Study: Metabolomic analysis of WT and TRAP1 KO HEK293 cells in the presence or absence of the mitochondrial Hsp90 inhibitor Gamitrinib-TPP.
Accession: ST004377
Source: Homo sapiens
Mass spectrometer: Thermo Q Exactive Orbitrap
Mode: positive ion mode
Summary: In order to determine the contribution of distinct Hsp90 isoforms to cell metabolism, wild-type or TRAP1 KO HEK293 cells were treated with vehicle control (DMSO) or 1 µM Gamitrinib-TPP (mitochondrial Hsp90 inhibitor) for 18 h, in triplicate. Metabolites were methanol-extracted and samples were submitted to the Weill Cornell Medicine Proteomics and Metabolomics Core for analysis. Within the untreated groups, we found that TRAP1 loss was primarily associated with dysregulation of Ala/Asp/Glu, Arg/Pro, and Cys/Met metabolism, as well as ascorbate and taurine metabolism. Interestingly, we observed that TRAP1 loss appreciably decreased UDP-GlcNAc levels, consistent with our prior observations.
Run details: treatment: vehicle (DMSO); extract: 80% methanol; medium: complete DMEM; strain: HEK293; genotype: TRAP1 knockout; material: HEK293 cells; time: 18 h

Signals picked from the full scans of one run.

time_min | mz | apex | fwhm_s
14.11 | 657.123 | 1.4e5 | 17
14.11 | 105.074 | 2.7e4 | 201
14.11 | 799.151 | 1.6e4 | 10
14.11 | 777.083 | 1.6e4 | 9
14.13 | 679.105 | 2.8e4 | 17
14.13 | 821.133 | 2.0e4 | 9
14.13 | 659.120 | 1.8e4 | 13
14.15 | 205.155 | 1.2e5 | 17
14.15 | 188.176 | 2.4e4 | 40
14.18 | 75.063 | 1.5e4 | 37
14.20 | 187.000 | 1.0e5 | 16
14.20 | 304.025 | 2.4e4 | 14
14.20 | 246.938 | 2.0e4 | 14
14.22 | 230.964 | 1.0e5 | 17
14.22 | 204.027 | 3.1e4 | 16
14.22 | 252.946 | 1.9e4 | 16
14.24 | 208.982 | 6.2e4 | 16
14.24 | 328.941 | 5.5e4 | 16
14.24 | 271.991 | 2.1e4 | 16
14.24 | 388.907 | 1.5e4 | 14
14.26 | 442.147 | 7.4e4 | 14
14.26 | 334.035 | 2.8e4 | 14
14.26 | 366.926 | 2.3e4 | 16
14.29 | 238.038 | 5.9e4 | 14
14.29 | 350.923 | 2.9e4 | 18
14.29 | 464.129 | 2.1e4 | 13
14.31 | 467.997 | 3.8e4 | 17
14.33 | 277.103 | 2.6e5 | 13
14.33 | 259.092 | 4.2e4 | 14
14.33 | 590.090 | 3.9e4 | 16
14.35 | 343.054 | 2.7e5 | 14
14.35 | 631.171 | 1.6e5 | 12
14.35 | 408.161 | 4.1e4 | 14
14.35 | 287.087 | 3.2e4 | 13
14.35 | 299.085 | 2.5e4 | 13
14.35 | 538.167 | 2.3e4 | 17
14.35 | 365.036 | 1.9e4 | 9
14.35 | 350.156 | 1.8e4 | 12
14.35 | 261.121 | 1.7e4 | 58
14.35 | 158.045 | 1.6e4 | 10
14.35 | 336.140 | 1.5e4 | 12
14.37 | 447.039 | 1.1e5 | 13
14.37 | 349.062 | 9.0e4 | 13
14.37 | 469.021 | 3.0e4 | 12
14.37 | 371.044 | 1.8e4 | 10
14.39 | 150.091 | 4.3e4 | 431
14.39 | 242.907 | 2.9e4 | 24
14.39 | 566.999 | 1.8e4 | 8
14.39 | 256.899 | 1.8e4 | 26
14.39 | 604.983 | 1.6e4 | 12
14.39 | 463.013 | 1.5e4 | 12
14.42 | 300.892 | 1.0e5 | 28
14.42 | 404.865 | 3.1e4 | 25
14.42 | 484.832 | 3.0e4 | 25
14.42 | 360.859 | 1.7e4 | 20
14.42 | 298.903 | 1.7e4 | 22
14.42 | 456.859 | 1.5e4 | 25
14.44 | 261.952 | 3.1e4 | 29
14.44 | 326.888 | 2.9e4 | 29
14.44 | 420.851 | 2.6e4 | 21
14.44 | 316.866 | 2.2e4 | 51
14.46 | 164.930 | 2.1e5 | 29
14.46 | 262.907 | 2.0e5 | 29
14.46 | 158.922 | 8.9e4 | 31
14.46 | 146.165 | 3.1e4 | 37
14.46 | 193.002 | 2.9e4 | 390
14.46 | 147.113 | 2.9e4 | 46
14.46 | 440.825 | 2.5e4 | 25
14.46 | 341.918 | 2.1e4 | 54
14.46 | 322.910 | 1.8e4 | 22
14.46 | 454.870 | 1.7e4 | 25
14.46 | 460.841 | 1.6e4 | 20
14.46 | 307.051 | 1.5e4 | 11
14.46 | 124.938 | 1.5e4 | 27
14.48 | 183.975 | 2.0e5 | 56
14.48 | 285.069 | 1.5e5 | 12
14.48 | 220.925 | 1.2e5 | 26
14.48 | 340.884 | 5.2e4 | 25
14.48 | 322.874 | 3.6e4 | 24
14.48 | 506.814 | 2.3e4 | 22
14.48 | 284.889 | 2.1e4 | 25
14.48 | 405.029 | 1.9e4 | 11
14.48 | 236.899 | 1.9e4 | 26
14.48 | 366.881 | 1.7e4 | 20
14.48 | 406.854 | 1.5e4 | 28
14.50 | 180.904 | 4.5e4 | 28
14.50 | 564.798 | 2.2e4 | 28
14.50 | 432.888 | 2.1e4 | 33
14.50 | 246.922 | 2.1e4 | 26
14.50 | 355.019 | 1.5e4 | 12
14.53 | 245.077 | 1.8e5 | 14
14.53 | 370.253 | 2.1e4 | 26
14.53 | 84.056 | 1.8e4 | 385
14.55 | 185.129 | 2.5e4 | 38
14.57 | 357.250 | 2.9e4 | 24
14.57 | 382.883 | 2.6e4 | 29
14.57 | 284.879 | 2.4e4 | 25
14.57 | 382.856 | 1.8e4 | 29
14.59 | 262.897 | 1.2e5 | 22
14.59 | 271.054 | 1.0e5 | 13
14.59 | 369.250 | 9.1e4 | 25
14.59 | 420.840 | 3.2e4 | 20
14.59 | 278.871 | 2.4e4 | 22
14.59 | 398.858 | 2.4e4 | 17
14.61 | 164.921 | 1.4e5 | 24
14.61 | 318.893 | 6.2e4 | 20
14.61 | 212.954 | 5.1e4 | 17
14.61 | 240.916 | 2.2e4 | 24
14.61 | 438.842 | 2.2e4 | 18
14.61 | 340.028 | 2.1e4 | 30
14.61 | 332.903 | 2.0e4 | 13
14.61 | 340.875 | 2.0e4 | 25
14.61 | 304.906 | 1.8e4 | 29
14.61 | 500.807 | 1.8e4 | 11
14.61 | 144.934 | 1.6e4 | 16
14.61 | 382.847 | 1.5e4 | 13
14.64 | 278.910 | 4.2e4 | 17
14.64 | 224.992 | 3.8e4 | 20
14.64 | 180.895 | 3.0e4 | 25
14.64 | 612.128 | 2.7e4 | 13
14.64 | 391.002 | 1.6e4 | 11
14.66 | 158.913 | 7.0e4 | 20
14.66 | 257.932 | 5.6e4 | 14
14.66 | 278.862 | 4.4e4 | 17
14.66 | 192.033 | 3.7e4 | 16
14.66 | 198.944 | 3.2e4 | 18
14.66 | 252.977 | 2.6e4 | 13
14.66 | 205.947 | 2.3e4 | 20
14.66 | 168.990 | 2.0e4 | 13
14.66 | 186.016 | 1.5e4 | 9
14.68 | 183.965 | 2.6e5 | 20
14.68 | 262.888 | 1.8e5 | 17
14.68 | 190.972 | 4.5e4 | 13
14.68 | 176.962 | 1.8e4 | 17
14.68 | 133.028 | 1.8e4 | 11
14.68 | 185.961 | 1.5e4 | 11
14.70 | 137.983 | 4.5e4 | 14
14.70 | 466.014 | 3.6e4 | 21
14.70 | 310.921 | 2.7e4 | 12
14.70 | 199.939 | 2.1e4 | 18
14.70 | 264.884 | 1.9e4 | 13
14.70 | 284.870 | 1.9e4 | 16
14.70 | 240.906 | 1.6e4 | 11
14.72 | 444.032 | 2.0e5 | 20
14.72 | 626.906 | 2.9e4 | 18
14.72 | 382.836 | 1.9e4 | 12
14.72 | 777.211 | 1.6e4 | 24
14.77 | 239.139 | 5.4e4 | 167
14.77 | 248.076 | 2.9e4 | 26
14.77 | 380.112 | 2.5e4 | 20
14.77 | 299.014 | 1.9e4 | 22
14.77 | 797.194 | 1.9e4 | 17
14.77 | 668.873 | 1.5e4 | 14
14.77 | 664.863 | 1.5e4 | 13
14.79 | 775.212 | 9.6e4 | 30
14.79 | 547.972 | 9.2e4 | 18
14.79 | 648.890 | 4.9e4 | 17
14.79 | 544.914 | 4.5e4 | 18
14.79 | 563.949 | 3.5e4 | 20
14.79 | 277.032 | 3.3e4 | 20
14.79 | 259.021 | 2.4e4 | 20
14.79 | 264.054 | 2.1e4 | 18
14.79 | 604.936 | 1.9e4 | 25
14.79 | 97.028 | 1.9e4 | 20
14.81 | 528.940 | 2.5e5 | 21
14.81 | 523.971 | 5.6e4 | 20
14.81 | 522.932 | 4.8e4 | 21
14.81 | 566.925 | 3.7e4 | 22
14.81 | 588.906 | 3.3e4 | 20
14.81 | 561.969 | 3.2e4 | 20
14.81 | 599.979 | 3.1e4 | 17
14.81 | 524.956 | 3.0e4 | 18
14.81 | 519.029 | 2.8e4 | 17
14.81 | 606.085 | 2.7e4 | 17
14.81 | 564.999 | 2.0e4 | 18
14.81 | 646.891 | 1.7e4 | 14
14.81 | 541.982 | 1.6e4 | 16
14.81 | 250.038 | 1.6e4 | 16
14.83 | 338.030 | 2.7e4 | 17
14.83 | 294.058 | 2.1e4 | 20
14.83 | 501.964 | 1.6e4 | 8
14.88 | 439.156 | 4.9e4 | 14
14.90 | 550.922 | 4.5e4 | 16
14.90 | 356.076 | 1.8e4 | 16
14.99 | 227.223 | 2.2e5 | 56
15.01 | 243.158 | 3.7e4 | 24
15.03 | 292.982 | 2.2e4 | 16
15.03 | 546.988 | 1.9e4 | 21
15.05 | 365.049 | 3.2e4 | 17
15.05 | 543.958 | 2.1e4 | 18
15.05 | 625.933 | 1.9e4 | 18
15.05 | 243.026 | 1.5e4 | 30
15.07 | 505.975 | 2.5e5 | 20
15.07 | 310.009 | 7.6e4 | 17
15.07 | 228.226 | 2.9e4 | 54
15.07 | 426.144 | 2.2e4 | 16
15.07 | 176.995 | 2.0e4 | 18
15.07 | 549.939 | 1.9e4 | 16
15.10 | 527.957 | 8.4e4 | 20
15.10 | 501.019 | 3.3e4 | 22
15.10 | 314.964 | 2.9e4 | 16
15.12 | 522.988 | 1.6e4 | 22
15.14 | 425.140 | 1.3e5 | 16
15.14 | 447.122 | 2.9e4 | 13
15.14 | 521.949 | 2.0e4 | 16
15.16 | 112.051 | 9.1e4 | 35
15.16 | 565.940 | 2.2e4 | 20
15.18 | 356.957 | 3.2e4 | 25
15.18 | 316.051 | 2.4e4 | 21
15.18 | 334.975 | 1.9e4 | 20
15.18 | 420.938 | 1.6e4 | 24
15.20 | 236.998 | 2.2e5 | 24
15.20 | 252.972 | 3.4e4 | 21
15.23 | 215.016 | 1.2e5 | 18
15.23 | 223.083 | 6.4e4 | 29
15.23 | 433.106 | 1.6e4 | 16
15.25 | 134.101 | 6.9e4 | 28
15.25 | 411.125 | 5.4e4 | 13
15.25 | 341.003 | 4.9e4 | 50
15.25 | 454.935 | 1.6e4 | 20
15.27 | 115.087 | 9.5e4 | 37
15.27 | 306.075 | 3.0e4 | 20
15.27 | 258.980 | 2.7e4 | 26
15.27 | 117.074 | 1.9e4 | 45
15.29 | 384.967 | 5.9e4 | 38
15.36 | 380.859 | 4.4e4 | 72
15.36 | 406.949 | 2.2e4 | 47
15.40 | 360.858 | 2.0e4 | 70
15.40 | 320.218 | 1.9e4 | 43
15.42 | 300.892 | 1.1e5 | 88
15.44 | 189.135 | 3.7e4 | 26
15.44 | 256.899 | 1.5e4 | 82
15.47 | 161.129 | 2.6e5 | 26
15.47 | 251.160 | 2.6e4 | 28
15.49 | 316.866 | 2.4e4 | 87
15.51 | 188.176 | 1.8e4 | 142
15.51 | 482.842 | 1.5e4 | 57
15.55 | 262.907 | 2.0e5 | 89
15.55 | 240.925 | 9.6e4 | 92
15.55 | 340.884 | 6.9e4 | 91
15.55 | 404.865 | 3.9e4 | 67
15.55 | 326.888 | 3.5e4 | 83
15.55 | 382.866 | 3.1e4 | 80
15.55 | 366.881 | 2.5e4 | 61
15.55 | 484.831 | 2.3e4 | 79
15.58 | 424.102 | 1.5e5 | 16
15.58 | 306.093 | 9.3e4 | 13
15.58 | 446.084 | 4.2e4 | 15
15.58 | 278.881 | 4.2e4 | 84
15.58 | 322.874 | 3.4e4 | 82
15.58 | 360.884 | 2.1e4 | 67
15.60 | 183.975 | 2.0e5 | 247
15.62 | 328.075 | 1.0e5 | 15
15.62 | 420.851 | 1.9e4 | 82
15.62 | 344.049 | 1.8e4 | 13
15.62 | 163.108 | 1.7e4 | 95
15.62 | 418.862 | 1.6e4 | 141
15.64 | 261.952 | 4.6e4 | 89
15.64 | 169.080 | 2.9e4 | 432
15.64 | 506.814 | 1.9e4 | 62
15.64 | 440.824 | 1.9e4 | 55
15.66 | 158.922 | 9.4e4 | 249
15.66 | 341.918 | 2.2e4 | 82
15.69 | 199.949 | 1.5e4 | 75
15.71 | 284.889 | 2.8e4 | 83
15.71 | 322.993 | 2.7e4 | 24
15.73 | 358.030 | 5.6e4 | 26
15.75 | 362.985 | 4.8e4 | 51
15.80 | 541.025 | 3.7e4 | 21
15.80 | 643.956 | 1.6e4 | 13
15.82 | 567.962 | 8.5e4 | 21
15.84 | 563.978 | 3.7e4 | 18
15.84 | 152.056 | 2.3e4 | 28
15.84 | 487.213 | 2.1e4 | 22
15.84 | 605.946 | 2.0e4 | 21
15.86 | 545.980 | 2.1e5 | 21
15.86 | 589.944 | 2.5e4 | 20
15.86 | 224.951 | 1.5e4 | 67
15.88 | 259.961 | 1.9e4 | 103
15.91 | 114.095 | 1.5e4 | 20
15.97 | 261.121 | 2.7e4 | 100
15.97 | 246.181 | 2.4e4 | 28
15.97 | 250.051 | 1.6e4 | 67
16.02 | 476.852 | 1.5e4 | 49
16.08 | 581.042 | 1.5e4 | 11
16.10 | 603.024 | 7.6e4 | 14
16.13 | 598.068 | 1.5e5 | 14
16.13 | 422.036 | 3.9e4 | 14
16.13 | 356.858 | 1.5e4 | 80
16.15 | 405.009 | 5.2e4 | 14
16.17 | 250.038 | 1.9e5 | 26
16.17 | 625.005 | 3.7e4 | 14
16.19 | 147.104 | 2.5e4 | 30
16.21 | 294.002 | 2.4e4 | 18
16.26 | 272.020 | 3.3e4 | 26
16.26 | 147.103 | 2.0e4 | 12
16.32 | 147.106 | 6.3e4 | 12
16.32 | 231.069 | 3.2e4 | 34
16.35 | 389.013 | 2.2e4 | 26
16.37 | 158.165 | 8.8e4 | 228
16.37 | 358.200 | 2.8e4 | 21
16.37 | 446.997 | 2.7e4 | 28
16.37 | 147.122 | 1.9e4 | 25
16.37 | 189.135 | 1.7e4 | 17
16.37 | 108.057 | 1.5e4 | 142
16.39 | 146.165 | 1.4e5 | 175
16.39 | 327.080 | 4.1e4 | 30
16.41 | 148.110 | 1.0e5 | 24
16.41 | 311.035 | 7.8e4 | 30
16.41 | 387.030 | 4.5e4 | 29
16.41 | 267.071 | 4.4e4 | 29
16.43 | 293.218 | 1.5e4 | 15
16.46 | 129.102 | 2.1e5 | 28
16.46 | 84.081 | 2.1e5 | 33
16.46 | 345.049 | 3.3e4 | 30
16.46 | 99.092 | 2.6e4 | 33
16.46 | 130.082 | 2.5e4 | 22
16.46 | 130.082 | 2.0e4 | 9
16.46 | 147.169 | 1.5e4 | 30
16.48 | 289.053 | 1.1e5 | 30
16.48 | 102.091 | 9.2e4 | 120
16.48 | 147.119 | 8.1e4 | 25
16.48 | 327.008 | 3.8e4 | 199
16.48 | 367.031 | 3.5e4 | 28
16.48 | 425.015 | 3.1e4 | 30
16.48 | 207.051 | 2.7e4 | 26
16.48 | 431.012 | 2.6e4 | 28
16.48 | 130.091 | 2.3e4 | 25
16.48 | 483.005 | 1.9e4 | 32
16.50 | 147.108 | 6.7e4 | 13
16.50 | 481.016 | 2.4e4 | 30
16.52 | 273.080 | 3.3e4 | 33
16.52 | 359.164 | 3.2e4 | 20
16.52 | 124.059 | 3.2e4 | 392
16.52 | 409.012 | 2.0e4 | 30
16.54 | 363.047 | 2.6e4 | 33
16.70 | 380.858 | 1.6e4 | 29
16.72 | 175.109 | 7.3e4 | 25
16.72 | 175.108 | 4.9e4 | 9
16.72 | 153.066 | 1.9e4 | 84
16.74 | 114.095 | 1.5e4 | 9
16.81 | 236.899 | 3.4e4 | 233
16.85 | 149.023 | 1.8e4 | 192
16.87 | 164.143 | 1.8e4 | 376
16.89 | 175.111 | 2.2e5 | 16
16.89 | 175.104 | 3.4e4 | 16
16.89 | 177.119 | 2.3e4 | 29
16.92 | 175.125 | 1.6e5 | 34
16.92 | 175.129 | 7.1e4 | 30
16.92 | 124.938 | 2.1e4 | 124
16.94 | 355.086 | 2.6e4 | 25
16.96 | 158.092 | 2.1e5 | 30
16.96 | 373.055 | 1.9e4 | 21
16.96 | 186.185 | 1.8e4 | 389
16.98 | 70.065 | 4.8e4 | 37
16.98 | 188.128 | 3.1e4 | 431
16.98 | 179.090 | 2.5e4 | 23
16.98 | 157.108 | 2.3e4 | 29
17.00 | 219.083 | 1.5e5 | 25
17.00 | 259.075 | 2.5e4 | 25
17.00 | 129.113 | 2.3e4 | 33
17.00 | 235.057 | 2.0e4 | 26
17.00 | 395.037 | 1.7e4 | 25
17.02 | 175.111 | 2.0e5 | 17
17.02 | 295.078 | 7.1e4 | 29
17.04 | 317.060 | 6.2e4 | 26
17.04 | 178.986 | 1.5e4 | 54
17.07 | 127.098 | 8.8e4 | 34
17.07 | 175.131 | 4.5e4 | 31
17.07 | 112.087 | 4.3e4 | 43
17.07 | 339.041 | 3.1e4 | 17
17.07 | 213.075 | 2.3e4 | 25
17.07 | 123.100 | 2.1e4 | 419
17.09 | 175.127 | 2.1e5 | 29
17.09 | 392.288 | 3.3e4 | 394
17.09 | 173.104 | 2.9e4 | 30
17.09 | 128.082 | 2.3e4 | 42
17.09 | 174.088 | 2.2e4 | 54
17.09 | 152.128 | 2.0e4 | 170
17.09 | 129.054 | 1.8e4 | 387
17.09 | 129.127 | 1.6e4 | 232
17.11 | 180.904 | 6.3e4 | 244
17.11 | 140.107 | 4.1e4 | 434
17.11 | 153.102 | 2.1e4 | 238
17.11 | 133.105 | 2.0e4 | 219
17.11 | 226.180 | 1.6e4 | 115
17.13 | 140.071 | 1.5e4 | 250
17.15 | 185.092 | 1.8e4 | 379
17.15 | 253.096 | 1.8e4 | 30
17.18 | 168.123 | 3.2e4 | 396
17.18 | 127.112 | 1.9e4 | 391
17.18 | 171.101 | 1.7e4 | 176
17.20 | 186.912 | 1.8e4 | 224
17.20 | 175.136 | 1.6e4 | 16
17.20 | 202.144 | 1.5e4 | 323
17.22 | 159.065 | 2.1e4 | 176
17.24 | 175.113 | 6.4e4 | 13
17.24 | 139.075 | 1.7e4 | 386
17.35 | 136.022 | 1.6e4 | 361
17.39 | 388.023 | 8.5e4 | 17
